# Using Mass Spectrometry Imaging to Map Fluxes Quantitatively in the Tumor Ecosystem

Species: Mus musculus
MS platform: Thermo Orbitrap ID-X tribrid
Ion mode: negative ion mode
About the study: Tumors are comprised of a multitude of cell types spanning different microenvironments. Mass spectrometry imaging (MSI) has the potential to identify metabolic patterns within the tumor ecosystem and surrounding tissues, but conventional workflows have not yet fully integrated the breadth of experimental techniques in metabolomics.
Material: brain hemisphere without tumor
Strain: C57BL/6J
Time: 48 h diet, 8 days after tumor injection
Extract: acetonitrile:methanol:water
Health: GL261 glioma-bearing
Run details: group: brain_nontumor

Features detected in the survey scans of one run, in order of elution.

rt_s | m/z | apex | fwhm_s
797 | 484.851 | 1.2e4 | 17
797 | 416.899 | 1.1e4 | 13
797 | 171.960 | 1.0e4 | 11
797 | 142.996 | 9.7e3 | 18
797 | 164.976 | 9.5e3 | 15
797 | 250.940 | 8.4e3 | 18
797 | 244.963 | 6.4e3 | 17
797 | 482.873 | 5.6e3 | 9
797 | 718.758 | 5.6e3 | 17
797 | 100.002 | 5.6e3 | 17
797 | 230.948 | 5.4e3 | 15
797 | 559.816 | 5.4e3 | 11
797 | 402.883 | 5.1e3 | 17
797 | 107.934 | 4.8e3 | 53
797 | 685.771 | 4.5e3 | 15
797 | 440.886 | 4.1e3 | 13
797 | 80.965 | 3.4e3 | 22
797 | 468.856 | 3.2e3 | 13
797 | 468.841 | 3.0e3 | 20
797 | 258.909 | 3.0e3 | 26
797 | 272.917 | 2.8e3 | 11
797 | 142.012 | 2.8e3 | 15
797 | 295.405 | 2.6e3 | 13
797 | 127.001 | 2.5e3 | 18
797 | 152.978 | 2.3e3 | 15
797 | 115.040 | 2.1e3 | 120
797 | 101.061 | 1.8e3 | 67
797 | 616.794 | 1.7e3 | 15
797 | 355.901 | 1.5e3 | 13
799 | 182.989 | 2.3e4 | 13
799 | 236.931 | 2.0e4 | 32
799 | 218.921 | 1.6e4 | 26
799 | 324.885 | 1.5e4 | 26
799 | 296.919 | 1.5e4 | 15
799 | 203.987 | 1.4e4 | 17
799 | 824.728 | 1.4e4 | 13
799 | 364.877 | 1.4e4 | 26
799 | 376.907 | 1.4e4 | 13
799 | 298.906 | 1.4e4 | 28
799 | 546.826 | 1.2e4 | 17
799 | 105.936 | 1.1e4 | 13
799 | 206.950 | 1.0e4 | 17
799 | 280.921 | 1.0e4 | 34
799 | 356.904 | 1.0e4 | 17
799 | 168.973 | 9.7e3 | 11
799 | 314.900 | 9.1e3 | 15
799 | 95.980 | 8.5e3 | 28
799 | 362.891 | 8.3e3 | 13
799 | 173.496 | 8.1e3 | 9
799 | 181.009 | 7.3e3 | 17
799 | 320.886 | 6.9e3 | 24
799 | 302.903 | 6.3e3 | 28
799 | 134.047 | 6.1e3 | 106
799 | 188.945 | 5.7e3 | 15
799 | 309.951 | 5.5e3 | 15
799 | 182.005 | 5.3e3 | 17
799 | 348.387 | 5.2e3 | 15
799 | 162.965 | 5.2e3 | 11
799 | 278.942 | 4.9e3 | 32
799 | 264.926 | 4.9e3 | 28
799 | 124.983 | 4.8e3 | 17
799 | 122.970 | 4.6e3 | 15
799 | 654.786 | 4.3e3 | 7
799 | 188.946 | 4.2e3 | 15
799 | 143.033 | 3.6e3 | 24
799 | 368.384 | 3.5e3 | 11
799 | 453.850 | 3.3e3 | 18
799 | 277.925 | 3.3e3 | 15
799 | 632.791 | 2.9e3 | 18
799 | 590.812 | 2.4e3 | 11
799 | 178.928 | 2.3e3 | 40
799 | 187.022 | 2.0e3 | 22
799 | 280.895 | 1.9e3 | 15
801 | 612.794 | 1.8e4 | 18
801 | 160.949 | 7.5e3 | 7
801 | 166.953 | 5.8e3 | 24
801 | 665.775 | 4.2e3 | 15
801 | 98.025 | 3.7e3 | 15
801 | 521.824 | 3.5e3 | 9
801 | 278.900 | 2.9e3 | 30
801 | 101.981 | 2.1e3 | 17
801 | 652.784 | 2.0e3 | 15
801 | 186.972 | 2.0e3 | 11
801 | 638.778 | 1.9e3 | 7
801 | 262.907 | 1.8e3 | 24
801 | 691.759 | 1.7e3 | 17
802 | 204.913 | 2.3e4 | 7
802 | 116.959 | 1.9e4 | 7
802 | 182.931 | 1.6e4 | 7
802 | 86.975 | 1.1e4 | 8
802 | 178.934 | 7.3e3 | 6
802 | 100.988 | 7.2e3 | 11
802 | 138.941 | 6.5e3 | 11
802 | 93.019 | 5.6e3 | 17
802 | 100.988 | 3.8e3 | 15
802 | 242.944 | 2.9e3 | 36
802 | 74.025 | 2.6e3 | 60
802 | 222.915 | 1.5e3 | 32
804 | 105.936 | 1.1e4 | 15
804 | 92.022 | 8.0e3 | 17
804 | 408.855 | 7.7e3 | 9
804 | 88.040 | 6.6e3 | 17
804 | 355.872 | 6.1e3 | 9
804 | 456.834 | 4.9e3 | 11
804 | 375.869 | 4.2e3 | 11
804 | 522.805 | 3.6e3 | 9
804 | 628.768 | 2.7e3 | 9
804 | 146.966 | 2.4e3 | 22
806 | 350.870 | 2.1e4 | 10
806 | 416.842 | 1.6e4 | 10
806 | 180.952 | 9.8e3 | 8
806 | 288.896 | 7.0e3 | 10
806 | 284.899 | 4.3e3 | 11
806 | 246.904 | 3.1e3 | 11
806 | 286.917 | 2.3e3 | 11
806 | 179.056 | 2.2e3 | 41
806 | 500.826 | 1.6e3 | 8
806 | 113.024 | 1.5e3 | 22
806 | 87.045 | 1.4e3 | 27
808 | 178.934 | 2.0e4 | 10
808 | 86.975 | 1.3e4 | 12
808 | 162.947 | 1.1e4 | 8
808 | 118.957 | 9.3e3 | 8
808 | 432.816 | 7.5e3 | 8
808 | 100.965 | 4.5e3 | 8
808 | 266.914 | 3.8e3 | 12
808 | 340.859 | 3.1e3 | 8
808 | 206.929 | 2.0e3 | 10
810 | 326.851 | 2.1e4 | 8
810 | 366.844 | 1.0e4 | 10
810 | 274.887 | 9.3e3 | 10
810 | 448.790 | 8.5e3 | 8
810 | 166.936 | 7.2e3 | 14
810 | 382.818 | 6.5e3 | 8
810 | 161.953 | 6.5e3 | 8
810 | 244.932 | 5.3e3 | 12
810 | 262.878 | 4.5e3 | 8
810 | 356.832 | 3.3e3 | 10
810 | 200.942 | 3.1e3 | 12
810 | 252.905 | 2.3e3 | 10
812 | 160.947 | 2.0e4 | 8
812 | 342.825 | 1.5e4 | 10
812 | 234.895 | 6.1e3 | 14
812 | 304.869 | 5.7e3 | 10
812 | 464.764 | 5.1e3 | 6
812 | 398.792 | 4.4e3 | 10
812 | 96.977 | 4.0e3 | 10
812 | 296.895 | 3.8e3 | 12
812 | 344.823 | 3.1e3 | 8
812 | 140.940 | 2.8e3 | 16
812 | 94.983 | 1.5e3 | 14
812 | 334.851 | 1.5e3 | 8
812 | 94.998 | 1.5e3 | 87
814 | 276.854 | 3.0e4 | 12
814 | 154.915 | 2.4e4 | 8
814 | 222.885 | 1.2e4 | 12
814 | 112.052 | 1.1e4 | 15
814 | 128.035 | 1.0e4 | 23
814 | 126.905 | 9.4e3 | 26
814 | 194.908 | 8.8e3 | 14
814 | 290.861 | 8.2e3 | 14
814 | 320.843 | 7.5e3 | 12
814 | 95.980 | 6.8e3 | 12
814 | 278.852 | 5.3e3 | 14
814 | 282.888 | 5.0e3 | 12
814 | 480.738 | 3.5e3 | 8
814 | 322.842 | 1.8e3 | 14
814 | 196.906 | 1.5e3 | 10
814 | 482.736 | 1.5e3 | 10
814 | 114.936 | 1.5e3 | 63
816 | 358.799 | 1.4e4 | 12
816 | 93.019 | 5.0e3 | 10
816 | 160.953 | 4.9e3 | 12
816 | 414.766 | 4.0e3 | 12
816 | 360.797 | 3.7e3 | 10
816 | 420.800 | 3.1e3 | 18
816 | 372.806 | 2.8e3 | 26
816 | 174.961 | 2.7e3 | 17
816 | 458.755 | 2.5e3 | 16
816 | 242.895 | 2.4e3 | 14
816 | 156.950 | 2.0e3 | 17
816 | 160.968 | 1.5e3 | 16
818 | 260.906 | 2.8e4 | 16
818 | 95.986 | 2.6e4 | 14
818 | 292.828 | 2.5e4 | 14
818 | 114.980 | 2.0e4 | 16
818 | 100.965 | 1.8e4 | 18
818 | 158.970 | 1.8e4 | 14
818 | 200.903 | 1.5e4 | 14
818 | 336.817 | 1.5e4 | 14
818 | 144.954 | 1.3e4 | 12
818 | 250.869 | 9.6e3 | 20
818 | 210.882 | 9.4e3 | 14
818 | 196.926 | 9.1e3 | 12
818 | 374.773 | 8.4e3 | 16
818 | 294.826 | 7.1e3 | 16
818 | 312.869 | 6.9e3 | 20
818 | 182.910 | 5.6e3 | 18
818 | 74.968 | 5.3e3 | 12
818 | 338.815 | 4.6e3 | 12
818 | 90.971 | 4.3e3 | 21
818 | 298.862 | 3.9e3 | 18
818 | 85.030 | 3.8e3 | 25
818 | 156.914 | 3.7e3 | 12
818 | 116.963 | 3.3e3 | 6
818 | 160.955 | 2.7e3 | 20
818 | 258.926 | 2.6e3 | 12
818 | 430.740 | 2.6e3 | 12
818 | 438.772 | 2.5e3 | 12
818 | 474.729 | 2.4e3 | 14
818 | 496.711 | 2.4e3 | 12
818 | 240.858 | 2.1e3 | 14
818 | 252.867 | 2.0e3 | 14
818 | 310.890 | 2.0e3 | 20
818 | 296.874 | 1.9e3 | 18
818 | 512.685 | 1.8e3 | 12
818 | 146.953 | 1.7e3 | 16
818 | 320.822 | 1.5e3 | 12
818 | 476.728 | 1.5e3 | 8
820 | 436.774 | 7.8e3 | 14
820 | 88.040 | 5.6e3 | 16
820 | 139.975 | 3.5e3 | 14
820 | 376.771 | 3.1e3 | 14
820 | 388.780 | 3.1e3 | 18
820 | 172.917 | 1.7e3 | 20
820 | 536.730 | 1.7e3 | 14
820 | 97.984 | 1.6e3 | 16
820 | 212.880 | 1.6e3 | 14
824 | 156.944 | 2.9e4 | 12
824 | 91.021 | 2.7e4 | 8
824 | 94.980 | 2.4e4 | 8
824 | 212.910 | 1.2e4 | 12
824 | 72.969 | 1.2e4 | 6
824 | 212.908 | 3.0e3 | 16
824 | 488.737 | 2.0e3 | 10
824 | 450.781 | 1.9e3 | 16
824 | 254.863 | 1.6e3 | 16
826 | 101.024 | 1.5e4 | 31
826 | 306.835 | 7.6e3 | 20
826 | 272.892 | 4.8e3 | 28
826 | 350.824 | 3.7e3 | 20
826 | 464.788 | 2.5e3 | 16
826 | 139.975 | 2.3e3 | 6
826 | 308.833 | 2.1e3 | 16
826 | 161.945 | 1.7e3 | 18
826 | 502.745 | 1.5e3 | 14
828 | 80.965 | 3.1e3 | 46
828 | 116.963 | 2.0e3 | 26
830 | 95.980 | 8.4e3 | 12
830 | 134.047 | 4.9e3 | 10
830 | 78.961 | 2.6e3 | 6
830 | 91.024 | 2.2e3 | 24
830 | 111.020 | 1.8e3 | 16
832 | 105.936 | 8.6e3 | 18
832 | 90.971 | 5.7e3 | 14
832 | 486.770 | 2.0e3 | 10
834 | 78.958 | 2.6e4 | 6
834 | 87.009 | 5.9e3 | 74
834 | 116.928 | 5.4e3 | 16
834 | 448.814 | 5.1e3 | 10
834 | 426.833 | 4.9e3 | 14
834 | 470.796 | 2.2e3 | 6
834 | 272.880 | 1.7e3 | 16
834 | 602.795 | 1.6e3 | 26
834 | 294.861 | 1.4e3 | 22
836 | 94.980 | 1.8e4 | 12
836 | 191.020 | 7.9e3 | 6
836 | 388.876 | 7.7e3 | 16
836 | 410.859 | 7.2e3 | 14
836 | 98.025 | 5.5e3 | 50
836 | 96.977 | 4.9e3 | 40
836 | 274.887 | 4.6e3 | 14
836 | 432.840 | 4.5e3 | 16
836 | 564.840 | 2.8e3 | 12
836 | 99.926 | 2.4e3 | 16
836 | 172.958 | 2.3e3 | 22
836 | 412.835 | 2.2e3 | 26
836 | 356.832 | 1.6e3 | 14
836 | 102.020 | 1.6e3 | 24
836 | 294.874 | 1.5e3 | 10
838 | 94.993 | 1.7e4 | 16
838 | 166.957 | 3.3e3 | 10
838 | 586.821 | 3.1e3 | 8
838 | 608.804 | 2.3e3 | 10
838 | 234.932 | 1.9e3 | 16
838 | 156.940 | 1.8e3 | 28
838 | 154.960 | 1.8e3 | 14
838 | 100.040 | 1.8e3 | 151
840 | 191.020 | 1.4e4 | 8
840 | 194.906 | 1.1e4 | 16
840 | 200.953 | 2.5e3 | 14
840 | 87.003 | 1.7e3 | 12
840 | 120.972 | 1.6e3 | 20
842 | 144.975 | 9.1e3 | 36
842 | 88.040 | 6.1e3 | 18
842 | 74.025 | 2.3e3 | 8
842 | 118.009 | 1.7e3 | 30
842 | 111.020 | 1.7e3 | 16
842 | 94.030 | 1.6e3 | 26
844 | 95.980 | 7.1e3 | 14
844 | 90.028 | 3.7e3 | 54
844 | 216.922 | 3.3e3 | 62
844 | 75.009 | 3.2e3 | 14
844 | 87.045 | 2.8e3 | 18
844 | 105.044 | 2.1e3 | 46
844 | 94.001 | 2.0e3 | 48
844 | 111.009 | 1.7e3 | 18
844 | 188.939 | 1.6e3 | 20
846 | 82.030 | 1.9e3 | 28
848 | 89.023 | 1.3e4 | 12
848 | 176.961 | 7.0e3 | 12
848 | 97.041 | 2.6e3 | 24
848 | 88.988 | 2.6e3 | 38
850 | 94.993 | 2.3e4 | 12
850 | 191.020 | 1.4e4 | 8
850 | 112.052 | 1.3e4 | 42
850 | 105.936 | 6.6e3 | 22
850 | 83.025 | 5.9e3 | 16
850 | 158.950 | 4.6e3 | 50
850 | 138.935 | 4.5e3 | 86
850 | 75.962 | 4.0e3 | 32
850 | 200.953 | 2.7e3 | 32
850 | 586.823 | 2.4e3 | 14
850 | 179.056 | 2.4e3 | 18
850 | 560.843 | 2.0e3 | 18
850 | 116.964 | 2.0e3 | 38
850 | 768.795 | 1.5e3 | 28
852 | 87.009 | 5.8e3 | 14
852 | 178.051 | 4.2e3 | 20
852 | 166.957 | 3.4e3 | 30
852 | 172.958 | 2.5e3 | 40
852 | 549.850 | 2.3e3 | 30
852 | 118.009 | 2.3e3 | 22
852 | 234.932 | 1.9e3 | 12
852 | 155.002 | 1.6e3 | 54
854 | 133.014 | 6.4e3 | 32
854 | 121.029 | 3.8e3 | 76
854 | 96.960 | 2.1e3 | 24
854 | 162.982 | 2.0e3 | 18
856 | 83.025 | 6.3e3 | 14
856 | 75.009 | 3.9e3 | 30
856 | 74.025 | 3.1e3 | 24
856 | 550.844 | 2.9e3 | 78
856 | 172.970 | 1.9e3 | 22
856 | 188.939 | 1.8e3 | 10
856 | 131.998 | 1.6e3 | 48
858 | 130.087 | 3.4e3 | 46
858 | 120.972 | 2.3e3 | 24
860 | 176.961 | 6.2e3 | 8
860 | 75.962 | 4.0e3 | 12
860 | 560.839 | 1.6e3 | 30
862 | 374.879 | 1.3e4 | 123
862 | 98.025 | 4.9e3 | 18
862 | 124.040 | 3.0e3 | 75
862 | 149.047 | 1.5e3 | 62
864 | 112.052 | 1.3e4 | 75
864 | 134.047 | 5.3e3 | 34
864 | 178.051 | 3.9e3 | 10
864 | 96.970 | 3.6e3 | 82
864 | 116.035 | 2.5e3 | 92
864 | 115.040 | 2.3e3 | 32
864 | 97.041 | 2.2e3 | 26
864 | 102.020 | 2.1e3 | 24
864 | 169.098 | 1.6e3 | 36
866 | 133.014 | 6.3e3 | 24
866 | 160.949 | 3.4e3 | 10
866 | 80.965 | 2.9e3 | 50
866 | 82.030 | 2.5e3 | 26
866 | 129.056 | 1.8e3 | 34
868 | 85.030 | 4.6e3 | 50
868 | 99.020 | 3.7e3 | 16
868 | 87.045 | 2.2e3 | 34
868 | 179.056 | 2.0e3 | 24
868 | 86.025 | 1.7e3 | 24
870 | 83.025 | 7.3e3 | 10
870 | 75.962 | 3.9e3 | 10
870 | 154.960 | 3.3e3 | 48
870 | 118.009 | 3.1e3 | 65
870 | 117.019 | 2.1e3 | 30
870 | 109.041 | 2.1e3 | 26
870 | 131.035 | 1.5e3 | 125
872 | 191.020 | 1.1e4 | 16
872 | 93.019 | 6.0e3 | 24
872 | 114.020 | 1.6e3 | 87
872 | 105.044 | 1.6e3 | 22
874 | 176.961 | 6.2e3 | 22
874 | 144.975 | 6.1e3 | 8
874 | 96.977 | 5.3e3 | 26
874 | 96.960 | 2.7e3 | 22
874 | 160.949 | 2.4e3 | 10
874 | 86.025 | 1.5e3 | 12
876 | 142.051 | 2.1e3 | 18
876 | 648.822 | 1.5e3 | 32
878 | 89.024 | 1.9e4 | 20
878 | 93.000 | 7.4e3 | 10
878 | 130.087 | 3.3e3 | 12
880 | 88.040 | 7.0e3 | 14
880 | 102.056 | 3.2e3 | 24
880 | 162.982 | 2.7e3 | 24
880 | 93.009 | 2.2e3 | 10
